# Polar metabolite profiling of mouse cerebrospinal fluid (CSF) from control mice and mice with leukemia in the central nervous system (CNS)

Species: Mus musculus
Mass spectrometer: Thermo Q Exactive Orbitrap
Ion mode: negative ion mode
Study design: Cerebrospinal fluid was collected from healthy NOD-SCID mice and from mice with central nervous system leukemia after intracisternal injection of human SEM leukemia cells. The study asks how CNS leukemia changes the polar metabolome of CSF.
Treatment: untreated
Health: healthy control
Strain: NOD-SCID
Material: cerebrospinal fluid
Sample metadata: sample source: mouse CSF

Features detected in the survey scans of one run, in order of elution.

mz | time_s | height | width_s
172.025 | 476 | 1.7e6 | 40
449.075 | 476 | 1.4e6 | 25
359.063 | 476 | 1.1e6 | 24
269.030 | 476 | 1.0e6 | 21
219.018 | 476 | 9.6e5 | 17
120.067 | 476 | 9.4e5 | 64
330.980 | 476 | 8.8e5 | 24
345.064 | 476 | 8.7e5 | 22
377.073 | 476 | 8.5e5 | 17
130.051 | 476 | 7.5e5 | 24
106.026 | 476 | 5.3e5 | 6
527.088 | 476 | 5.2e5 | 14
379.978 | 476 | 4.2e5 | 3
304.036 | 477 | 4.1e6 | 27
297.009 | 477 | 1.9e6 | 21
276.053 | 477 | 1.7e6 | 13
328.036 | 477 | 1.3e6 | 16
274.026 | 477 | 1.1e6 | 21
102.020 | 477 | 1.0e6 | 30
425.058 | 477 | 9.0e5 | 17
151.996 | 477 | 8.8e5 | 17
122.976 | 477 | 8.4e5 | 22
491.084 | 477 | 7.8e5 | 13
208.993 | 477 | 7.3e5 | 21
350.073 | 477 | 7.0e5 | 27
161.046 | 477 | 6.3e5 | 16
296.013 | 477 | 4.4e5 | 15
480.104 | 477 | 4.3e5 | 10
292.074 | 479 | 1.4e6 | 11
303.052 | 479 | 4.1e6 | 11
381.079 | 479 | 2.7e6 | 17
389.074 | 479 | 2.6e6 | 16
403.061 | 479 | 2.4e6 | 19
319.047 | 479 | 2.1e6 | 19
202.036 | 479 | 2.1e6 | 24
170.010 | 479 | 1.4e6 | 24
262.057 | 479 | 1.4e6 | 24
481.101 | 479 | 1.4e6 | 12
492.082 | 479 | 1.3e6 | 12
260.058 | 479 | 1.3e6 | 12
